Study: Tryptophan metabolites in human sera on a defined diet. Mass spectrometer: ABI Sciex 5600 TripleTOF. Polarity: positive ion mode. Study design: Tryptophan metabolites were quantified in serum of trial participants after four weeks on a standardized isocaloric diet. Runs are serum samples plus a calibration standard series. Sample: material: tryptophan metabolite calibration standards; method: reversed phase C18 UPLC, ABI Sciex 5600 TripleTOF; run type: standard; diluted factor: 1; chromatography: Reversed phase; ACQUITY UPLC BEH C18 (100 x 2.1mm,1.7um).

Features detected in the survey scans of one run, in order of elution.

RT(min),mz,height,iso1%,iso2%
13.26,184.906,8.8e1,-,-
13.26,309.203,8.4e1,-,-
13.26,97.109,8.3e1,-,-
13.26,127.123,7.1e1,-,-
13.26,265.135,6.3e1,-,-
13.26,133.945,5.3e1,-,-
13.30,338.150,1.6e2,-,-
13.30,123.093,1.6e2,-,-
13.30,138.994,1.4e2,-,-
13.30,278.243,1.1e2,-,-
13.30,117.946,1.1e2,-,-
13.30,97.073,7.8e1,-,-
13.30,100.120,6.3e1,-,-
13.38,199.115,2.1e2,-,-
13.38,311.184,2.1e2,-,-
13.38,309.241,2.0e2,-,-
13.38,259.198,1.8e2,-,-
13.38,139.125,1.8e2,-,-
13.38,70.996,1.7e2,-,-
13.38,145.969,1.5e2,-,-
13.38,94.072,1.5e2,-,-
13.38,367.219,1.5e2,-,-
13.38,103.965,1.4e2,-,-
13.38,209.177,1.4e2,-,-
13.38,84.051,1.3e2,-,-
13.38,101.973,1.3e2,-,-
13.38,211.130,1.3e2,-,-
13.38,123.066,1.2e2,-,-
13.38,95.093,1.1e2,-,-
13.38,102.136,9.1e1,-,-
13.38,51.013,8.5e1,-,-
13.38,133.114,8.5e1,-,-
13.38,141.998,8.2e1,-,-
13.38,139.089,7.9e1,-,-
13.38,84.952,7.8e1,-,-
13.38,155.123,7.8e1,-,-
13.38,141.009,7.6e1,-,-
13.38,56.015,6.9e1,-,-
13.38,81.076,6.9e1,-,-
13.38,125.118,6.4e1,-,-
